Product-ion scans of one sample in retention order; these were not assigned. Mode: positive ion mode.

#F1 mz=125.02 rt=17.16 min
peak_mz|Abund
68.85|64
78.82|32
80.80|56
82.86|74
96.91|584
106.89|999
124.90|139

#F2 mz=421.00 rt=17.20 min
peak_mz|Abund
247.02|92
293.17|85
315.17|103
333.34|120
359.47|119
361.23|128
363.05|109
374.13|109
375.13|89
377.29|76
385.37|154
389.14|106
401.48|93
403.07|999

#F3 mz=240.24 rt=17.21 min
peak_mz|Abund
70.86|52
80.91|276
82.99|190
84.77|108
94.94|863
96.91|90
98.89|34
108.98|999
123.03|162
165.06|141
183.00|932
212.22|48
222.08|117
240.26|839

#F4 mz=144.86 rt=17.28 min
peak_mz|Abund
103.82|999
116.86|252
126.99|68
144.96|111

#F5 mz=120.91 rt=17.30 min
peak_mz|Abund
78.81|150
90.80|57
92.84|999
104.91|326
120.97|487

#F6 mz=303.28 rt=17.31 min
peak_mz|Abund
240.26|150
241.22|271
242.15|999
285.15|38

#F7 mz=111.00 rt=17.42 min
peak_mz|Abund
54.86|65
67.05|36
68.89|440
82.79|438
89.71|459
90.36|999
92.90|620
99.36|122
110.83|801

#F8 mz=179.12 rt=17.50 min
peak_mz|Abund
94.91|46
108.87|37
118.99|57
120.99|143
123.10|87
132.96|92
135.06|55
136.95|999
137.72|149
151.02|164
161.01|546
179.11|63

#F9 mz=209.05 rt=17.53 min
peak_mz|Abund
112.85|135
121.22|123
122.98|100
124.96|138
134.87|163
149.00|249
151.02|302
153.01|827
157.71|94
163.06|239
167.06|418
173.00|92
181.06|252
190.95|999

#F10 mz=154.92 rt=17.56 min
peak_mz|Abund
84.81|49
94.91|127
96.83|64
98.96|56
108.99|493
110.87|150
113.05|178
113.79|820
118.97|46
122.89|43
127.04|123
137.02|999

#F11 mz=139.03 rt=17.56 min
peak_mz|Abund
80.90|55
92.94|94
94.86|149
96.95|629
97.77|126
110.93|202
121.05|999
138.95|290

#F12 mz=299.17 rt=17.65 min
peak_mz|Abund
94.92|52
98.95|137
99.90|146
117.03|168
183.09|186
200.23|68
238.07|999
239.27|88
253.01|94
254.28|349
257.88|60
268.07|214
280.25|61
281.29|98

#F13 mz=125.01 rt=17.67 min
peak_mz|Abund
68.87|44
80.86|71
82.85|123
96.86|662
106.90|999
124.94|180

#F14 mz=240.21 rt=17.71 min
peak_mz|Abund
80.90|218
82.88|214
84.89|109
94.93|879
96.86|96
108.90|944
123.06|257
165.05|93
182.98|999
198.28|135
199.03|135
212.13|170
221.99|297
240.21|676

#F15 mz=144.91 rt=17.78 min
peak_mz|Abund
103.11|44
103.74|999
116.92|161
124.12|34
126.87|47
145.05|109

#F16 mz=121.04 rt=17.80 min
peak_mz|Abund
78.89|124
92.85|999
105.00|543
120.93|602

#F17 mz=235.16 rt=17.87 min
peak_mz|Abund
122.93|112
137.01|51
149.12|57
159.06|62
164.96|53
175.02|295
177.12|191
179.14|561
189.06|136
192.96|189
193.79|175
207.15|170
214.22|65
217.03|999

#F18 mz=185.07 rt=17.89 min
peak_mz|Abund
96.85|94
110.94|69
120.97|215
124.94|84
126.99|75
139.00|535
143.02|73
143.89|78
148.97|153
157.12|299
158.08|67
166.99|999
169.96|174
185.01|115

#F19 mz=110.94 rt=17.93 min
peak_mz|Abund
54.86|50
67.04|50
68.86|356
82.90|333
90.13|999
90.90|48
92.90|315
99.32|146
110.88|324

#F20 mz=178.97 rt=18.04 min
peak_mz|Abund
106.97|39
109.03|50
118.89|75
120.99|161
122.93|100
133.04|52
136.94|999
137.92|79
150.90|128
160.95|588
179.04|39

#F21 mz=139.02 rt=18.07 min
peak_mz|Abund
68.81|30
80.87|48
92.90|66
95.00|160
96.90|489
97.84|151
110.89|204
120.89|999
138.90|376

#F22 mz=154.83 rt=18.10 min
peak_mz|Abund
80.79|40
84.89|71
94.89|191
96.86|47
98.93|68
108.93|885
110.96|162
112.79|200
113.78|999
126.97|108
136.98|927

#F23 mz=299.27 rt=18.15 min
peak_mz|Abund
98.98|378
200.18|85
235.21|94
238.10|487
239.03|76
253.28|225
254.17|375
256.22|88
258.07|135
263.20|64
268.23|999
271.14|89
281.08|786
282.19|212

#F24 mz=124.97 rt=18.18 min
peak_mz|Abund
68.85|89
78.90|38
80.87|90
82.85|138
92.93|44
96.82|784
106.95|999
124.85|182

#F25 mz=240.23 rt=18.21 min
peak_mz|Abund
70.94|36
80.98|121
82.86|158
84.93|60
94.81|515
97.03|77
108.95|801
122.99|123
165.05|114
182.94|999
199.03|85
212.15|128
222.00|210
240.22|479

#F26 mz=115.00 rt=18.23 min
peak_mz|Abund
54.84|32
56.88|72
68.83|175
72.90|57
86.90|41
94.04|131
96.86|999

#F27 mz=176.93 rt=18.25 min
peak_mz|Abund
94.91|39
106.96|92
117.04|59
118.96|136
120.96|130
131.03|55
133.03|30
134.95|333
144.92|677
148.43|56
149.06|288
159.06|999
177.01|80

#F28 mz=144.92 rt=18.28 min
peak_mz|Abund
103.17|107
103.88|999
104.80|32
116.91|237
124.54|43
126.69|37
144.95|179

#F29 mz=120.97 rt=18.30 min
peak_mz|Abund
78.87|113
92.81|999
104.95|523
121.01|583

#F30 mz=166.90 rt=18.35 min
peak_mz|Abund
94.94|140
96.91|48
106.93|287
108.91|280
110.75|186
121.00|390
122.40|46
123.04|480
124.29|48
125.00|271
125.87|120
138.95|490
146.04|55
149.03|999

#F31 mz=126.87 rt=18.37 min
peak_mz|Abund
56.89|39
80.81|39
82.90|70
84.88|233
98.83|134
108.95|999

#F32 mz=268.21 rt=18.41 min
peak_mz|Abund
80.91|176
94.98|624
109.03|485
110.82|297
122.94|585
208.07|243
210.99|406
212.10|184
225.24|162
226.93|910
250.16|999
251.44|362
252.19|194
268.22|928

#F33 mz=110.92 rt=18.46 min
peak_mz|Abund
54.87|58
68.90|380
82.26|33
82.93|281
90.21|999
90.87|64
92.88|227
99.18|89
110.84|394

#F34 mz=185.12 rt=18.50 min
peak_mz|Abund
96.98|108
121.00|335
122.90|63
125.03|63
126.83|96
129.12|66
138.98|701
140.89|50
143.02|82
143.84|60
149.01|200
157.02|315
166.99|999
169.94|145

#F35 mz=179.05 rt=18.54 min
peak_mz|Abund
95.03|35
106.99|36
108.96|34
119.03|42
120.97|135
122.98|71
132.98|67
136.91|999
137.80|93
151.06|126
161.02|617
179.08|43

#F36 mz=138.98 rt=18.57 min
peak_mz|Abund
68.95|47
80.94|37
92.94|72
94.86|103
96.89|355
97.80|56
110.88|200
121.01|999
138.94|226

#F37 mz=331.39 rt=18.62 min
peak_mz|Abund
268.24|104
269.24|262
270.27|999
313.14|44

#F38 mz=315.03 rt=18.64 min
peak_mz|Abund
184.94|34
241.11|52
254.13|999
268.59|159
269.27|635
270.30|74
296.34|90
297.22|186

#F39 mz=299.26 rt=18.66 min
peak_mz|Abund
98.91|60
238.20|81
245.23|30
253.16|38
254.16|90
256.13|39
257.18|37
268.26|999
271.01|32
281.04|173
282.33|180

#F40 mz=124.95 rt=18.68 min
peak_mz|Abund
54.76|38
78.96|48
80.93|134
82.91|170
96.92|728
106.92|999
124.87|244

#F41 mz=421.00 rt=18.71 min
peak_mz|Abund
219.17|99
263.21|108
285.44|169
303.41|106
323.15|99
333.17|155
341.29|120
359.29|106
361.23|250
363.21|628
384.35|114
385.19|162
402.21|319
403.22|999

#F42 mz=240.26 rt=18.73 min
peak_mz|Abund
80.90|213
82.88|223
84.84|88
94.95|782
108.96|999
122.97|159
182.49|267
183.10|773
197.90|90
198.97|92
212.20|82
216.91|89
221.99|392
240.24|828

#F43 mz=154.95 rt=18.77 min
peak_mz|Abund
80.91|48
94.92|259
96.99|43
109.01|431
110.90|192
112.91|158
113.80|806
122.97|63
126.97|124
136.87|999

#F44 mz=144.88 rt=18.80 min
peak_mz|Abund
103.69|999
116.78|181
126.82|82
144.96|162

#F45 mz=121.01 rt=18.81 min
peak_mz|Abund
78.91|123
90.78|35
92.94|999
104.97|443
121.00|579

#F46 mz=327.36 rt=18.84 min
peak_mz|Abund
98.89|150
197.17|120
206.01|123
253.18|189
266.24|485
267.15|168
268.70|117
269.32|113
271.10|117
281.17|241
282.30|486
291.26|321
309.10|999
327.01|294

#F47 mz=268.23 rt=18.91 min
peak_mz|Abund
80.81|267
94.92|455
97.01|266
108.97|260
122.93|397
137.06|463
150.85|134
211.10|675
224.94|128
226.92|343
240.18|257
250.13|999
253.72|148
268.30|824

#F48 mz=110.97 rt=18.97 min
peak_mz|Abund
66.79|33
68.85|322
82.93|267
90.26|999
91.24|39
92.82|269
99.33|107
110.87|274

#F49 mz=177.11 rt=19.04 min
peak_mz|Abund
80.88|44
92.94|56
94.93|107
106.88|180
119.00|194
120.94|323
131.04|97
132.89|80
134.99|532
135.92|48
144.82|573
148.96|497
159.00|999
176.96|114

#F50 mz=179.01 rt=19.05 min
peak_mz|Abund
94.93|46
108.94|48
118.93|51
120.88|154
123.00|91
133.05|141
134.97|64
136.90|999
137.88|93
150.99|203
161.04|556
178.96|41

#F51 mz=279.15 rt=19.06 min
peak_mz|Abund
122.91|123
163.01|76
165.06|98
176.89|108
178.98|105
201.04|999
219.06|176
221.18|278
233.15|90
237.10|112
238.09|82
243.08|172
261.17|608
279.05|567

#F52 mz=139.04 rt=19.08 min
peak_mz|Abund
68.94|30
78.92|38
80.79|50
92.90|72
94.95|147
96.86|490
97.72|119
110.99|165
120.86|999
139.00|160

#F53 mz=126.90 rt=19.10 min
peak_mz|Abund
56.84|54
82.90|60
84.93|110
98.91|183
108.84|999

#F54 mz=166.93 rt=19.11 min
peak_mz|Abund
94.95|87
106.96|296
108.88|220
110.88|152
120.94|354
123.02|440
124.02|34
125.00|310
125.82|95
138.21|35
138.99|391
146.14|35
148.11|73
148.91|999

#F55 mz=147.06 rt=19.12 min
peak_mz|Abund
90.86|35
105.01|273
105.74|574
118.90|999
128.96|95
130.20|34
131.98|33
147.02|127

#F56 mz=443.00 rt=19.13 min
peak_mz|Abund
223.25|191
237.02|315
255.08|296
285.27|155
296.95|162
311.14|323
313.12|179
325.29|251
355.18|132
369.27|170
382.17|369
418.86|180
424.53|402
425.26|999

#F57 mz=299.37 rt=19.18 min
peak_mz|Abund
98.98|261
116.99|122
123.07|101
225.01|167
238.09|327
239.08|101
241.11|110
253.10|140
254.08|315
257.20|133
268.34|999
271.07|108
281.09|839
282.35|486

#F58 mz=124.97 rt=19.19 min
peak_mz|Abund
68.89|83
80.95|94
82.87|176
96.83|717
106.89|999
124.96|170

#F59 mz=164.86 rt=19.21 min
peak_mz|Abund
80.91|48
94.90|109
104.94|42
106.94|190
107.91|40
109.00|277
119.02|111
120.97|123
122.16|52
122.93|705
136.94|308
146.44|438
147.08|999
165.19|61

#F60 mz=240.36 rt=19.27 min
peak_mz|Abund
80.87|138
82.89|184
94.93|566
108.90|999
123.04|166
165.10|154
180.07|95
183.02|919
184.09|87
198.97|117
212.09|134
222.04|197
223.17|111
240.26|608

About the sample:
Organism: Echinacea purpurea
Acquired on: LTQ XL
Material: root extract
Data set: Analysis of botanicals and botanical supplements by LC-MS/MS-based molecular networking: approaches for annotating plant metabolites and authentication
Accession: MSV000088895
